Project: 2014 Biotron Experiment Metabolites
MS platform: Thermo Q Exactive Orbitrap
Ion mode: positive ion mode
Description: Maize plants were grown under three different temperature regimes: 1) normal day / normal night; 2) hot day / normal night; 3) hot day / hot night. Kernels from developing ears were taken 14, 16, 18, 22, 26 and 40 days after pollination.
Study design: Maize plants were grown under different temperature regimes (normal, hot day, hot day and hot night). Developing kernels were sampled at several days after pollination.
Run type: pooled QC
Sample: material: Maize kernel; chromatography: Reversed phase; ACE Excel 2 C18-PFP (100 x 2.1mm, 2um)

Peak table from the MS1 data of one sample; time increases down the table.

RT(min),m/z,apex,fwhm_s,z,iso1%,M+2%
0.21,143.1069,7.2e5,26,-,-,-
0.21,127.1121,3.0e5,26,-,-,-
0.21,158.0030,2.6e5,36,-,-,-
0.21,125.0601,2.6e5,38,-,-,-
0.21,88.0400,2.1e5,37,-,-,-
0.21,131.0707,1.9e5,31,-,-,-
0.21,94.0061,1.6e5,21,-,-,-
0.21,130.0948,8.6e4,19,-,-,-
0.22,104.0348,3.0e5,34,-,-,-
0.22,120.0240,2.4e5,4,-,-,-
0.22,141.1276,9.2e4,26,-,-,-
0.23,111.0446,4.2e5,36,-,-,-
0.23,139.0757,2.2e5,36,-,-,-
0.23,125.0350,8.8e4,29,-,-,-
0.23,109.0654,8.7e4,33,-,-,-
0.24,88.0764,1.1e6,38,-,-,-
0.24,119.0820,7.2e5,23,1,5,-
0.24,157.1226,2.6e5,34,-,-,-
0.24,117.0551,2.2e5,35,-,-,-
0.24,141.0548,2.0e5,36,-,-,-
0.24,96.0451,1.4e5,27,-,-,-
0.24,140.0345,7.8e4,36,-,-,-
0.25,101.0352,2.0e5,39,-,-,-
0.25,171.1382,1.2e5,33,-,-,-
0.25,142.9483,9.2e4,31,-,-,-
0.25,132.0040,1.6e5,36,-,-,-
0.27,139.1121,1.5e5,36,-,-,-
0.27,138.0553,9.8e4,6,-,-,-
0.27,145.0862,8.4e4,33,-,-,-
0.28,120.0239,2.4e5,1,-,-,-
0.28,148.0188,1.6e5,34,-,-,-
0.30,104.5239,1.2e5,29,-,-,-
0.30,120.0240,2.4e5,1,-,-,-
0.31,97.0291,5.6e5,31,-,-,-
0.31,108.5370,4.3e5,13,-,-,-
0.31,177.9799,3.1e5,28,-,-,-
0.31,100.0334,2.5e5,31,-,-,-
0.31,220.9346,2.1e5,31,-,-,-
0.31,130.0501,1.7e5,35,-,-,-
0.31,139.0393,1.3e5,33,-,-,-
0.31,168.0247,1.2e5,27,-,-,-
0.31,204.9669,1.1e5,36,-,-,-
0.31,171.1017,9.9e4,36,-,-,-
0.31,119.0900,9.7e4,33,-,-,-
0.31,203.0339,8.9e4,20,-,-,-
0.31,101.5281,8.7e4,23,-,-,-
0.31,288.9214,8.3e4,31,-,-,-
0.32,129.0550,3.2e5,33,-,-,-
0.32,120.0772,8.1e4,29,-,-,-
0.32,103.0509,2.8e5,38,-,-,-
0.32,100.0512,9.3e4,11,-,-,-
0.33,120.0240,2.3e5,4,-,-,-
0.33,142.0501,1.2e5,36,-,-,-
0.33,158.9643,8.6e4,4,-,-,-
0.34,159.0655,9.7e4,35,-,-,-
0.34,143.9775,7.6e4,26,-,-,-
0.35,103.0396,1.1e5,33,-,-,-
0.37,102.0213,9.8e4,26,-,-,-
0.38,140.0300,1.2e5,28,-,-,-
0.40,170.9580,1.7e5,28,-,-,-
0.40,92.5241,8.4e4,19,-,-,-
0.41,157.9931,3.1e5,30,-,-,-
0.41,81.5212,2.9e5,3,-,-,-
0.41,120.0240,2.4e5,3,-,-,-
0.42,156.0424,1.8e5,31,-,-,-
0.42,114.0302,1.5e5,2,-,-,-
0.46,138.0552,8.5e4,4,-,-,-
0.48,120.0240,2.2e5,1,-,-,-
0.48,83.0224,1.0e5,22,-,-,-
0.48,158.9643,8.3e4,6,-,-,-
0.49,125.0031,1.6e5,24,-,-,-
0.51,141.0718,9.6e4,30,-,-,-
0.51,138.0552,8.1e4,3,-,-,-
0.52,195.9684,1.2e5,31,-,-,-
0.53,150.0143,6.7e5,30,-,-,-
0.53,157.9742,1.7e5,32,-,-,-
0.53,232.9284,9.2e4,26,-,-,-
0.54,158.9643,7.8e4,6,-,-,-
0.55,120.0241,2.4e5,12,-,-,-
0.55,88.5256,1.2e5,25,-,-,-
0.58,98.9849,4.0e5,24,-,-,-
0.59,144.9613,3.4e5,21,-,-,-
0.59,81.5212,2.4e5,1,-,-,-
0.59,99.0040,3.9e5,21,-,-,-
0.59,141.9780,2.6e5,31,-,-,-
0.59,138.9863,1.6e5,34,-,-,-
0.59,172.9524,8.9e4,20,-,-,-
0.60,134.9582,8.6e4,23,-,-,-
0.61,122.0198,6.2e5,31,-,-,-
0.61,126.9986,5.0e5,22,-,-,-
0.61,153.9562,3.7e5,23,-,-,-
0.61,176.9806,1.4e5,17,-,-,-
0.61,140.9823,1.4e5,34,-,-,-
0.61,181.9510,1.2e5,23,-,-,-
0.61,256.9083,9.9e4,21,-,-,-
0.61,118.9432,1.1e6,24,-,-,-
0.61,135.9457,4.6e5,24,-,-,-
0.61,167.9773,2.5e5,34,-,-,-
0.61,125.9616,1.5e5,24,-,-,-
0.61,200.9474,1.1e5,19,-,-,-
0.61,194.9438,9.7e4,16,-,-,-
0.62,136.9535,1.3e6,24,-,-,-
0.62,208.0870,1.4e5,2,-,-,-
0.62,187.9643,9.8e4,27,-,-,-
0.62,142.0258,8.9e4,25,-,-,-
0.62,116.9667,1.3e6,22,-,-,-
0.62,204.9574,1.3e5,6,-,-,-
0.63,100.9996,2.2e5,22,-,-,-
0.63,115.9705,1.3e5,19,-,-,-
0.63,138.0554,9.4e4,9,-,-,-
0.63,160.1811,6.4e5,5,-,-,-
0.63,147.1627,2.9e5,4,-,-,-
0.63,134.9873,1.2e5,21,-,-,-
0.64,308.2188,6.3e5,3,-,-,-
0.64,202.9806,3.6e5,4,-,-,-
0.64,82.0271,3.3e5,31,-,-,-
0.64,112.1128,2.7e5,4,-,-,-
0.64,153.0393,2.0e5,2,-,-,-
0.64,198.0016,1.1e5,4,-,-,-
0.64,153.0549,8.3e4,13,-,-,-
0.65,268.9611,1.7e5,5,-,-,-
0.65,179.9910,1.6e5,4,-,-,-
0.65,174.9855,1.3e5,4,-,-,-
0.65,227.9447,1.2e5,4,-,-,-
0.65,117.9666,1.0e5,20,-,-,-
0.65,139.0505,9.4e4,7,-,-,-
0.65,204.9291,9.1e4,4,-,-,-
0.65,113.0239,4.0e5,30,-,-,-
0.65,154.0055,2.5e5,3,2,26,-
0.65,91.5433,2.1e5,3,-,-,-
0.65,114.0303,1.7e5,15,-,-,-
0.65,185.0413,1.3e5,3,-,-,-
0.65,183.0620,1.2e5,3,-,-,-
0.65,93.0161,1.2e5,26,-,-,-
0.65,106.9926,1.1e5,20,-,-,-
0.65,196.9693,1.0e5,4,-,-,-
0.65,126.5285,9.1e4,3,-,-,-
0.65,131.0455,8.8e4,31,-,-,-
0.66,155.0307,1.2e6,3,1,9,17
0.66,114.0042,1.1e6,3,1,16,17
0.66,70.0134,5.9e5,15,-,-,-
0.66,94.0459,3.8e5,2,-,-,-
0.66,82.0148,3.7e5,3,-,-,-
0.66,207.9862,3.2e5,4,-,-,-
0.66,240.9311,3.1e5,4,1,26,-
0.66,83.0397,2.6e5,2,-,-,-
0.66,148.9435,2.5e5,3,-,-,-
0.66,71.0301,2.5e5,3,-,-,-
0.66,270.9553,2.4e5,3,-,-,-
0.66,188.0408,2.3e5,3,-,-,-
0.66,263.9472,2.2e5,4,-,-,-
0.66,172.0096,1.4e5,3,-,-,-
0.66,141.0516,1.3e5,3,-,-,-
0.66,130.9331,1.3e5,3,-,-,-
0.66,167.0306,1.2e5,2,-,-,-
0.66,137.0302,1.2e5,3,-,-,-
0.66,306.9655,1.0e5,2,-,-,-
0.66,73.5327,9.9e4,2,-,-,-
0.66,160.0096,9.5e4,3,-,-,-
0.66,270.9458,9.5e4,1,-,-,-
0.66,271.9560,9.5e4,2,-,-,-
0.66,311.9714,9.1e4,2,-,-,-
0.66,185.9709,8.8e4,3,-,-,-
0.66,215.9939,8.7e4,3,-,-,-
0.66,260.0106,1.3e6,3,1,20,27
0.66,147.0144,1.0e6,3,1,10,15
0.66,149.9532,9.9e5,3,-,-,-
0.66,192.9848,9.9e5,3,-,-,-
0.66,223.9894,7.3e5,3,1,18,21
0.66,157.0155,7.1e5,3,1,16,-
0.66,118.0357,5.9e5,3,1,17,15
0.66,83.5368,5.6e5,3,-,-,-
0.66,286.9594,5.1e5,3,-,-,-
0.66,170.0303,5.0e5,3,-,-,-
0.66,165.0250,4.8e5,3,-,-,-
0.66,83.0384,4.6e5,3,-,-,-
0.66,115.9891,4.1e5,3,-,-,-
0.66,150.0251,3.9e5,3,-,-,-
0.66,288.9557,3.8e5,2,1,27,-
0.66,216.0009,3.8e5,3,1,23,35
0.66,265.0159,3.6e5,2,-,-,-
0.66,197.0413,3.4e5,4,-,-,-
0.66,126.9376,3.1e5,3,-,-,-
0.66,255.9391,3.0e5,3,-,-,-
0.66,81.5214,2.9e5,5,-,-,-
0.66,222.9793,2.6e5,2,-,-,-
0.66,212.9364,2.5e5,3,-,-,-
0.66,239.9671,2.4e5,3,-,-,-
0.66,182.9624,2.3e5,3,-,-,-
0.66,165.0515,2.1e5,3,-,-,-
0.66,154.9803,2.0e5,5,-,-,-
0.66,240.9179,2.0e5,2,-,-,-
0.66,268.9487,2.0e5,2,-,-,-
0.66,235.9524,1.8e5,4,-,-,-
0.66,70.9806,1.7e5,3,-,-,-
0.66,354.9116,1.7e5,3,-,-,-
0.66,217.9895,1.7e5,4,-,-,-
0.66,152.9978,1.7e5,19,-,-,-
0.66,261.0056,1.6e5,2,-,-,-
0.66,192.0358,1.5e5,3,-,-,-
